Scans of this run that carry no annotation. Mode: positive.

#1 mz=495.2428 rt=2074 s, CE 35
297.1306 (431)
315.2109 (662)
319.3216 (413)
333.2185 (9999)
350.4195 (565)
363.1870 (687)
388.6978 (597)
409.0929 (453)
430.8147 (3869)
431.5250 (721)
438.8085 (473)
444.7261 (425)
466.2188 (407)
467.3495 (513)
477.5011 (2203)
483.8458 (489)
486.0964 (2661)

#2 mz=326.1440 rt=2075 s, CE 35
230.9724 (3237)
248.8767 (1193)
268.1555 (1376)
269.1794 (5854)
270.2166 (516)
273.0880 (1456)
291.0240 (9999)
308.2330 (1285)

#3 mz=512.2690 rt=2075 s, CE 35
173.0286 (805)
206.1575 (743)
264.2272 (680)
315.1557 (1252)
333.1093 (9999)
340.2028 (828)
349.3453 (969)
350.2264 (1313)
362.4193 (635)
380.2427 (663)
402.0984 (704)
423.1736 (645)
431.0607 (751)
434.2408 (719)
450.4140 (897)
452.1443 (594)
468.3290 (1106)
476.4719 (1648)
483.7213 (930)
494.2565 (6645)
495.1555 (7402)
503.6788 (904)

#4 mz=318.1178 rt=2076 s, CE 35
138.0118 (649)
138.9682 (4340)
156.0092 (9999)
290.1247 (586)
300.1849 (2054)
300.8343 (2182)

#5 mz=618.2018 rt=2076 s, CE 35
381.1110 (1255)
407.2271 (3999)
415.0807 (1869)
429.5231 (1378)
456.2311 (1684)
466.7255 (1451)
471.2165 (2231)
473.3181 (1903)
478.8959 (2617)
488.3476 (1963)
496.8443 (1296)
558.8073 (1533)
569.5036 (1588)
572.0848 (1315)
574.3339 (1727)
581.2878 (1319)
584.4139 (1514)
591.0629 (1361)
599.2955 (9999)
600.4255 (5161)
601.8006 (2344)
608.3279 (2329)

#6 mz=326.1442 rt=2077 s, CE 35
104.9823 (409)
230.9831 (2492)
248.9468 (1196)
268.3209 (1349)
269.1890 (4978)
270.2449 (728)
273.0731 (1337)
290.9570 (9999)
308.0770 (1286)

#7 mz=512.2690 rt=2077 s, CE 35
183.0336 (1098)
206.0171 (889)
276.1921 (1903)
297.3409 (1383)
313.7300 (848)
314.9688 (2121)
332.2835 (828)
333.0560 (8061)
347.4017 (776)
350.0906 (1893)
390.9637 (1039)
423.3168 (1052)
452.4922 (1283)
456.3633 (1427)
466.2520 (1369)
468.2880 (2121)
476.1632 (807)
476.9470 (857)
490.7322 (1282)
494.2811 (9999)
495.0902 (2976)
502.7560 (1432)

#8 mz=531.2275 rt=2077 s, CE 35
170.1217 (1273)
236.8647 (1326)
317.1410 (1612)
338.9568 (637)
350.9646 (771)
355.2234 (842)
368.3837 (695)
369.0898 (896)
393.1577 (644)
398.2324 (944)
399.0966 (1634)
450.7301 (1734)
451.5236 (1097)
467.7026 (684)
468.4252 (8515)
469.4396 (9374)
485.1371 (1609)
495.2435 (1708)
512.2467 (3535)
513.2724 (9999)
516.0298 (1297)
520.0258 (698)

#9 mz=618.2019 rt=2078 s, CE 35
213.2525 (1211)
324.1265 (1420)
407.4120 (6845)
408.4142 (1338)
441.2626 (1341)
471.2626 (3257)
478.9199 (1625)
484.1426 (1445)
502.2216 (1627)
529.6058 (1565)
530.8786 (1631)
536.7480 (1246)
554.8359 (2593)
562.8321 (1434)
574.7621 (1883)
581.0435 (2391)
582.4622 (2033)
583.4469 (2091)
599.6769 (9999)
600.5065 (8402)
608.8937 (2959)
609.8482 (1396)

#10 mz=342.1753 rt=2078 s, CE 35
117.0576 (1297)
135.1062 (1103)
162.9359 (9999)
178.9632 (6513)
179.9884 (8769)
207.1923 (531)
291.0427 (586)
296.2508 (616)
297.1089 (2524)
323.1765 (7221)
323.8604 (1351)
332.7364 (754)

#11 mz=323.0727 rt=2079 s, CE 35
268.1550 (9999)
269.1426 (2107)
307.0035 (2329)
308.0801 (450)

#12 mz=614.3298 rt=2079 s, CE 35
276.2192 (1980)
283.1153 (1067)
290.0779 (1763)
319.8631 (1359)
398.9261 (1017)
434.1690 (3073)
452.1747 (5102)
464.5308 (1324)
493.2426 (2751)
498.3436 (1479)
505.5773 (1016)
537.2363 (1222)
538.5710 (1097)
561.3085 (1017)
563.3677 (1092)
570.4448 (2156)
576.2737 (1506)
578.1135 (2719)
584.0449 (2812)
593.4442 (1517)
595.4314 (4292)
596.3167 (9999)

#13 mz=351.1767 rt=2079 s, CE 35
248.1516 (2433)
266.0895 (9999)
333.2334 (726)

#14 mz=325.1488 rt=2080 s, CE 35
163.0381 (412)
268.1588 (9999)
269.2079 (2441)
306.9655 (2627)

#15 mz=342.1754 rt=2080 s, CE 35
117.0440 (1145)
135.0635 (563)
162.9541 (9999)
179.0202 (5727)
180.0417 (6171)
207.1383 (998)
296.1606 (417)
297.2373 (1473)
314.3835 (1074)
323.1823 (7817)
324.2345 (9628)
324.9477 (9813)

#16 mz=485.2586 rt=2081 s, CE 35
147.0783 (899)
155.1850 (1243)
173.1046 (479)
191.1360 (2387)
236.0787 (523)
246.1265 (479)
308.9757 (2254)
320.6996 (3132)
322.3793 (701)
323.2217 (4921)
334.8523 (1136)
338.8641 (3669)
347.2425 (1466)
353.0174 (9828)
395.0946 (571)
399.3857 (595)
438.9951 (569)
441.4994 (2859)
449.2481 (992)
455.3749 (485)
466.4664 (4382)
467.2811 (9999)

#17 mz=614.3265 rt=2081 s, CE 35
300.2170 (1171)
311.8265 (1781)
348.2136 (1366)
366.2413 (1676)
416.3575 (1684)
419.2879 (1160)
433.1006 (1229)
451.3546 (2898)
452.2090 (3803)
476.2057 (2042)
479.1677 (1942)
481.4702 (1617)
493.2531 (1660)
542.7265 (2468)
563.9544 (1438)
569.3040 (1831)
577.5148 (1606)
579.4212 (1100)
584.4545 (3252)
593.3417 (1517)
595.2938 (2281)
596.3575 (9999)

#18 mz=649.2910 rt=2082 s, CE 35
347.2159 (1133)
349.3070 (1201)
413.1124 (1794)
455.2681 (1271)
457.0181 (1380)
468.1694 (1568)
472.6768 (1094)
473.3169 (4948)
487.3032 (2810)
496.9750 (1067)
510.1115 (2052)
523.2676 (2148)
542.1413 (1676)
543.3281 (3010)
558.0055 (3906)
569.4518 (1810)
587.7957 (3925)
594.3964 (1046)
603.4261 (1113)
612.7072 (1629)
630.2840 (2301)
631.3064 (9999)

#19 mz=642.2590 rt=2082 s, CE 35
311.1210 (4074)
422.1401 (2522)
439.0256 (2583)
458.3240 (2494)
461.7253 (3527)
462.9741 (2469)
471.2205 (3830)
479.2889 (9999)
480.4116 (9462)
485.3076 (2990)
509.2972 (2485)
510.4456 (3191)
567.4658 (4011)
576.1768 (4367)
597.5486 (3003)
603.3518 (3076)
605.4325 (3618)
606.6501 (2566)
614.5195 (5297)
623.2519 (5912)
624.3867 (5781)
627.3078 (3762)

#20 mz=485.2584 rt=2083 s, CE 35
154.8713 (502)
173.1397 (740)
191.0532 (2071)
305.2622 (508)
306.3537 (745)
309.0034 (738)
321.2423 (638)
323.1229 (2983)
329.3116 (579)
334.6966 (976)
338.7306 (1163)
347.2455 (1721)
353.1167 (6279)
365.1183 (513)
384.8795 (623)
439.1932 (914)
441.2453 (1037)
447.9908 (1316)
449.3625 (564)
466.4236 (3772)
467.2455 (9999)
468.5064 (876)

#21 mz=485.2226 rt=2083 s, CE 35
147.1583 (1142)
173.0265 (1748)
191.0276 (4055)
288.1129 (903)
308.9538 (1606)
320.8748 (3625)
322.2336 (2010)
323.2196 (1592)
329.0467 (930)
335.2184 (1146)
338.8264 (2556)
347.1366 (1180)
353.0526 (9999)
364.3066 (887)
369.2512 (2217)
401.1891 (1229)
413.2054 (971)
440.5098 (1055)
441.4110 (2861)
465.7669 (1990)
466.3936 (6699)
467.3430 (9291)

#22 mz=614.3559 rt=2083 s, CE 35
272.2776 (946)
288.3227 (1014)
290.0705 (909)
366.1184 (2257)
433.3022 (914)
451.3290 (2412)
452.1461 (3711)
467.3589 (1401)
475.9079 (2125)
481.3622 (1422)
482.1141 (1640)
519.4540 (1493)
529.5292 (1395)
553.9925 (1194)
560.4134 (899)
570.3464 (1177)
572.0817 (968)
578.2640 (1560)
595.3399 (2568)
596.1724 (9999)
596.8325 (984)
605.4018 (1039)

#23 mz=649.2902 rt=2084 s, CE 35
324.8176 (1730)
468.2502 (1830)
469.1910 (2347)
472.3268 (1802)
473.2805 (1833)
483.2715 (1544)
487.0813 (7641)
511.2596 (1655)
515.8771 (1490)
531.1594 (1885)
535.5161 (1319)
543.1275 (5903)
549.1310 (1449)
553.3993 (4699)
585.5447 (1979)
587.6201 (2568)
591.4573 (3935)
602.6003 (1622)
604.3337 (3672)
605.3487 (5224)
630.1794 (3901)
631.1747 (9999)

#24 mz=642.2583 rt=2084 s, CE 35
374.1042 (2002)
408.9639 (3205)
424.0626 (3398)
432.4019 (1963)
462.3340 (4419)
465.3809 (4130)
479.2222 (1975)
480.1695 (6088)
495.4236 (2431)
510.1231 (6371)
517.2581 (1964)
543.1776 (3564)
561.3516 (2407)
567.3887 (2829)
580.9487 (2206)
592.1493 (4043)
596.1096 (3379)
606.2793 (2912)
623.2256 (8261)
624.1464 (9999)
633.5217 (1861)
634.1708 (3410)

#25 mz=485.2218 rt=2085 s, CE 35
146.8127 (943)
191.0077 (3393)
237.1427 (1078)
251.2448 (761)
288.3064 (907)
305.2433 (1312)
308.9533 (2336)
320.8358 (2636)
322.1535 (1094)
323.2717 (1634)
338.9832 (2024)
347.2373 (1994)
353.1864 (7846)
363.2182 (723)
369.2044 (1478)
401.4638 (754)
404.7516 (806)
423.5121 (920)
441.5054 (1151)
466.4564 (9999)
467.4016 (9584)
474.1275 (799)

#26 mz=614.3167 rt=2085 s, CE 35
290.0849 (922)
322.9926 (678)
366.1654 (669)
416.2487 (801)
434.2939 (1567)
437.2844 (699)
451.6547 (1205)
460.0191 (665)
476.1941 (1598)
481.3232 (684)
485.4601 (684)
493.3511 (777)
542.3299 (1018)
551.8902 (1189)
562.0097 (701)
569.5169 (815)
578.2122 (1803)
584.4523 (1055)
594.5433 (1041)
596.0696 (9999)
597.3959 (701)
601.9982 (1247)

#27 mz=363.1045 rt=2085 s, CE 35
164.9033 (692)
182.2232 (734)
183.1133 (1019)
200.0765 (826)
201.0831 (1137)
223.1312 (441)
242.9859 (732)
249.0086 (471)
259.0052 (467)
261.0885 (590)
277.1116 (1444)
291.0906 (483)
299.2483 (423)
302.9782 (1094)
316.1235 (802)
317.1887 (3493)
319.1490 (1405)
326.2296 (492)
327.1538 (799)
344.2908 (4150)
345.1479 (9999)
354.2709 (585)

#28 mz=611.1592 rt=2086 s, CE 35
473.1944 (3349)
491.2343 (1084)
515.2768 (503)
527.2101 (1093)
539.2532 (476)
545.1990 (1473)
557.2480 (882)
575.2775 (2671)
593.1586 (9999)

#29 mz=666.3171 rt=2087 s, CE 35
335.8304 (1908)
366.4031 (2527)
390.1761 (3801)
454.2579 (2201)
479.0805 (2496)
490.3729 (2568)
504.2617 (5078)
533.9401 (2529)
540.1793 (5888)
541.3508 (1953)
542.4001 (1815)
557.1003 (6699)
560.4099 (2019)
578.0390 (4958)
582.8337 (7460)
602.4670 (2971)
631.6716 (2157)
647.6078 (3435)
648.4535 (7846)
650.2656 (9999)
655.1185 (6191)
657.1971 (3047)

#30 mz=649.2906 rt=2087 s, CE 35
308.1290 (1983)
349.7104 (2263)
401.9799 (1914)
404.4706 (1576)
422.3992 (1819)
456.0359 (1667)
473.5468 (3571)
474.2810 (5546)
482.0536 (1817)
485.4970 (1565)
486.3056 (1649)
506.4233 (1849)
589.5710 (2093)
590.8137 (1644)
599.3826 (1671)
605.0433 (2092)
606.1187 (2091)
621.5185 (2210)
627.7070 (5361)
631.3958 (6723)
632.4855 (9999)
639.0244 (2741)

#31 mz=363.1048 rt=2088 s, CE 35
165.0692 (995)
182.9434 (1439)
200.9130 (1053)
217.1465 (401)
231.1724 (537)
242.9214 (1037)
272.8239 (695)
276.9617 (2024)
282.1418 (569)
303.1248 (555)
316.9842 (5488)
319.1658 (4140)
327.1133 (1213)
333.0768 (523)
334.0695 (432)
344.3050 (3103)
345.1164 (9999)
354.0459 (871)

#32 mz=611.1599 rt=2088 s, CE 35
473.1425 (3430)
491.2271 (1297)
497.3152 (449)
515.2656 (523)
527.1380 (1021)
539.2250 (606)
545.1622 (1551)
557.1359 (768)
575.2217 (2651)
593.1598 (9999)

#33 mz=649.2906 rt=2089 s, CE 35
237.0793 (1756)
440.3380 (1337)
468.2927 (1565)
474.4788 (5458)
487.3813 (1324)
488.1752 (1918)
507.3829 (1814)
509.8509 (1878)
520.1620 (1649)
537.6021 (1708)
557.4282 (2319)
566.1179 (1586)
576.0274 (1377)
583.3521 (2514)
601.0014 (2068)
609.9893 (2289)
614.5058 (2218)
618.2250 (3054)
624.4197 (2063)
631.2875 (4033)
632.2700 (9999)
641.8029 (1612)

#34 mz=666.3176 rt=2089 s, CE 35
301.3630 (2248)
372.7139 (3195)
380.4302 (2715)
441.3574 (1688)
450.2974 (4001)
464.2279 (1612)
488.9384 (3029)
499.2009 (1987)
501.3122 (2434)
504.3410 (2998)
510.4644 (2170)
519.2365 (2325)
534.2324 (2983)
536.4623 (3330)
546.3068 (4943)
578.3251 (2180)
599.6579 (4719)
619.9346 (3584)
630.0182 (2856)
647.4500 (1742)
648.3947 (9325)
653.1204 (9999)

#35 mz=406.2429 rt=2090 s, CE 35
158.1812 (1158)
173.0337 (1180)
175.1301 (9999)
181.0989 (1005)
225.1294 (1230)
226.1546 (1916)
244.0880 (3540)
245.1141 (1535)
259.0913 (3410)
302.0555 (1990)
353.3561 (1833)
360.2236 (1774)
361.2327 (3032)
362.2559 (4675)
364.1565 (1126)
365.1377 (2029)
370.3086 (1153)
384.9013 (1206)
387.3875 (2307)
388.2967 (6738)
389.2826 (1366)
391.1390 (1167)

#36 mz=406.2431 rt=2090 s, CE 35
147.9912 (728)
150.0330 (765)
175.1157 (8129)
226.1474 (1471)
243.2017 (1684)
244.1224 (3440)
258.9657 (2026)
273.9205 (1251)
292.8383 (1476)
318.8125 (1219)
331.1783 (726)
339.9047 (721)
353.1826 (3088)
354.3151 (727)
362.3328 (2751)
365.0668 (1548)
370.1292 (2890)
387.2783 (898)
388.1618 (9999)
389.2131 (1189)
398.7952 (1168)
399.9384 (742)

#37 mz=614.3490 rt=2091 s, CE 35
348.2110 (911)
366.3439 (1808)
415.1673 (934)
428.2244 (1389)
434.1631 (1050)
438.2359 (1005)
451.5446 (2641)
474.0957 (2189)
475.2346 (1964)
476.3066 (2688)
481.3889 (1136)
492.0170 (1420)
493.1969 (1256)
494.2069 (1538)
499.3597 (889)
501.3716 (916)
528.4005 (1131)
530.3328 (1689)
578.1954 (2107)
594.3776 (965)
596.2694 (9999)
602.7482 (1045)

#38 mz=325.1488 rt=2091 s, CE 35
213.0730 (407)
231.0303 (2741)
248.7998 (1194)
268.1648 (2416)
269.1563 (9999)
270.2094 (1163)
273.1400 (1086)
291.0717 (8881)
308.0388 (2156)
309.0986 (831)

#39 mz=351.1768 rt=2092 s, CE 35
173.1656 (1005)
191.1647 (9999)
249.1259 (502)
266.0876 (718)
267.0516 (3379)
268.2094 (650)
318.0915 (1632)
334.3906 (609)
335.1692 (1959)
336.1691 (2632)

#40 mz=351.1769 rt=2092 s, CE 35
173.1574 (1255)
191.1219 (9999)
249.1562 (731)
266.0744 (619)
267.1068 (2881)
268.2180 (537)
318.1122 (1321)
334.2472 (421)
335.1785 (1832)
336.1590 (2300)

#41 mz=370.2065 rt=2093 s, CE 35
117.0384 (2373)
163.0374 (4790)
189.2137 (1516)
203.0701 (6303)
205.1427 (1211)
207.1575 (4255)
208.1788 (4553)
249.1192 (1915)
289.1386 (1206)
324.0553 (2287)
325.2132 (1233)
326.3172 (1111)
327.2104 (1169)
328.2592 (1531)
334.2805 (2403)
335.0490 (1132)
338.9026 (1678)
342.2770 (1105)
350.1447 (2219)
351.2541 (4379)
352.1586 (9999)
353.1432 (5878)

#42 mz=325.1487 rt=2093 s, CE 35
231.0065 (2973)
248.9054 (1289)
269.1833 (7553)
270.2321 (1466)
273.0222 (1348)
290.8396 (9999)
308.0891 (2020)
309.1924 (875)

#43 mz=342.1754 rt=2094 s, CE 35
117.0781 (1321)
135.0100 (1361)
162.9286 (7494)
163.9563 (5737)
179.0123 (2256)
180.0737 (2624)
181.0685 (5590)
220.9592 (1155)
239.0532 (533)
242.0876 (545)
279.2083 (651)
283.2184 (585)
297.1613 (1544)
299.2390 (903)
305.7688 (1089)
307.1430 (2164)
311.3033 (828)
315.2202 (1528)
324.3909 (9999)
328.3005 (1439)
334.1438 (689)
335.2306 (551)

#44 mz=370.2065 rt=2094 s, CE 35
117.0298 (1816)
127.0965 (1703)
162.9951 (8324)
189.0386 (2486)
203.0963 (8720)
204.1970 (1113)
207.0387 (5307)
208.0290 (7997)
275.0069 (1104)
279.9251 (1401)
282.0386 (1152)
324.1551 (6406)
325.0073 (2096)
327.1792 (5624)
334.0898 (4917)
342.3589 (1149)
342.9673 (1067)
351.2218 (7338)
352.1954 (9999)
353.1043 (4104)
355.0520 (1960)
360.8529 (3635)

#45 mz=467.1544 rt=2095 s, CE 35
137.1071 (699)
195.1396 (586)
287.1840 (423)
301.0373 (831)
304.2266 (804)
305.1805 (9999)
337.2837 (1556)
431.2210 (671)
448.3335 (1925)
449.1832 (2654)

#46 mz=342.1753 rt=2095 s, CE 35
118.0651 (553)
126.8991 (505)
135.0124 (1350)
163.0062 (6196)
163.9094 (4201)
179.0224 (3381)
180.1318 (1011)
181.0771 (2971)
221.0964 (681)
229.1569 (454)
238.0164 (930)
283.1635 (1030)
296.9899 (2719)
298.1438 (997)
307.1790 (971)
315.3289 (1406)
320.1360 (456)
324.2327 (6069)
325.1697 (9999)
325.9313 (9818)

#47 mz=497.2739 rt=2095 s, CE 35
173.1765 (2137)
191.0859 (9999)
479.3154 (1791)

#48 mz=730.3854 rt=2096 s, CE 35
262.2360 (1136)
343.0580 (933)
387.9361 (1905)
406.2242 (1326)
443.2347 (833)
480.0325 (1437)
540.3934 (2946)
556.5685 (1473)
559.3031 (1509)
567.9557 (1793)
583.5261 (1911)
607.6106 (4038)
624.9266 (1368)
627.3371 (3037)
633.1779 (1488)
640.5585 (3012)
670.8413 (2076)
677.0327 (1379)
697.4171 (4648)
702.6602 (2522)
708.2701 (2534)
712.3323 (9999)

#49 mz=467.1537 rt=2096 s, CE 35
136.9895 (1162)
139.0094 (461)
194.9556 (596)
301.0272 (739)
304.1531 (467)
305.1657 (9999)
337.1683 (1727)
448.4239 (980)
449.1925 (2237)
457.7469 (514)

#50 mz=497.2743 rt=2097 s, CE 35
173.0818 (2517)
191.0801 (9999)
479.2933 (2272)

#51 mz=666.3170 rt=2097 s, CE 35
291.1397 (2427)
379.3356 (4235)
455.5536 (2018)
458.9154 (4775)
491.3077 (2474)
505.3066 (4736)
520.1649 (4882)
535.1494 (2573)
538.4869 (2595)
553.5308 (2003)
566.0956 (2401)
607.3607 (2423)
620.2889 (3391)
623.3747 (2442)
624.4388 (2541)
634.5988 (2595)
637.8618 (9999)
644.8668 (5522)
648.9858 (9770)
651.5740 (5331)
655.9390 (5615)
657.8663 (4074)

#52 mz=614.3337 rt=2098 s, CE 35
319.3514 (419)
329.2206 (458)
438.3169 (821)
451.3878 (838)
452.2299 (1266)
475.1665 (762)
476.3036 (2451)
481.2704 (571)
482.0430 (585)
493.1879 (626)
494.2720 (1492)
518.1227 (494)
527.8211 (411)
530.2847 (1274)
548.0765 (473)
560.2342 (668)
577.4432 (1687)
578.3358 (1268)
595.1795 (1274)
596.2647 (9999)
605.4626 (572)

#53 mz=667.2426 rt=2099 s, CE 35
216.9883 (1401)
350.0563 (1153)
379.1559 (1155)
381.0184 (2259)
439.2905 (1167)
490.5863 (2269)
504.4954 (1067)
505.2179 (3366)
555.3392 (1067)
561.1461 (1363)
577.1550 (1454)
587.2773 (4116)
595.6289 (3776)
618.7621 (1205)
631.6696 (3889)
634.4943 (3361)
638.2371 (8334)
639.1846 (2707)
644.9445 (2203)
649.3483 (9999)
650.8019 (1708)
658.4760 (2644)

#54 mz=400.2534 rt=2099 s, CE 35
193.0616 (9999)
354.4055 (2387)
355.0294 (6181)
382.0869 (1214)

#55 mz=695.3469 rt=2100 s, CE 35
341.3284 (1969)
374.3915 (1509)
381.3914 (1843)
472.9575 (2890)
519.4072 (3808)
533.3242 (5844)
537.1009 (1769)
539.6284 (2023)
545.2094 (2197)
557.4511 (2101)
563.0537 (1540)
603.4489 (1417)
622.5058 (2829)
642.6512 (6620)
648.4493 (5141)
651.5215 (1367)
662.1409 (1544)
667.1306 (4148)
671.0212 (6054)
677.2083 (9999)
682.6185 (5698)
687.2654 (3947)

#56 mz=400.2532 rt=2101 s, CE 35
193.0807 (9999)
354.3636 (1684)
355.0428 (6581)
382.1316 (1186)

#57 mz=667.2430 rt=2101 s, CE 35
330.3323 (1282)
362.9120 (1621)
379.2979 (1741)
416.3398 (1379)
472.7825 (1252)
499.3120 (1799)
501.8177 (1699)
505.2948 (3203)
528.8651 (1334)
549.8294 (1658)
594.6990 (3310)
604.4083 (1716)
623.3294 (2088)
631.0516 (5322)
632.3603 (1816)
638.1740 (9999)
639.2164 (1416)
641.2581 (1296)
648.4374 (3247)
649.3408 (6303)
652.3551 (2293)
658.3824 (2458)

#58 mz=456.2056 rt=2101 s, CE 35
163.1102 (436)
262.7856 (404)
303.0744 (498)
320.2361 (1279)
321.0248 (5429)
338.9252 (9999)
437.4447 (912)
438.3241 (3484)
439.0707 (2512)

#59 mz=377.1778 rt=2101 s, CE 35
215.0305 (9999)
233.9606 (743)
252.1384 (1003)
358.2062 (778)

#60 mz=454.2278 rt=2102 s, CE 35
130.0314 (1006)
153.0511 (1043)
248.9147 (2112)
257.0326 (1083)
274.2567 (1285)
292.1451 (2746)
299.1984 (1328)
316.0172 (1087)
317.0651 (978)
322.1798 (1595)
325.1505 (1540)
333.3366 (3847)
390.9297 (1311)
396.9204 (2031)
400.4652 (1366)
401.1861 (2391)
418.2465 (1634)
419.2462 (963)
435.4218 (1673)
436.3211 (9999)
437.1788 (4253)
444.6845 (1648)

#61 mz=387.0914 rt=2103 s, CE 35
139.1323 (596)
225.1619 (598)
231.0825 (670)
248.7971 (941)
301.1695 (1019)
343.2977 (9999)
351.0082 (1678)
368.3636 (890)
369.1416 (3398)

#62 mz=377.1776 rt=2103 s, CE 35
215.0294 (9999)
234.1581 (790)
252.2145 (716)
358.1012 (635)
359.3063 (867)

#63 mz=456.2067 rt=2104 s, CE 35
145.0204 (484)
162.8945 (947)
262.9940 (431)
302.8329 (420)
319.9568 (543)
320.8866 (7128)
338.3269 (831)
338.9355 (9999)
437.1737 (527)
447.0372 (518)

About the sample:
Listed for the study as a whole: Petroselinum crispum, blank sample
Instrument: LTQ-FT (Thermo Fisher Scientific)
This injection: cultivar: Paramount; tissue: shoot; organism: Petroselinum crispum; treatment: cultivation shelf grown
Title: LC-MS analysis of parsley
Repository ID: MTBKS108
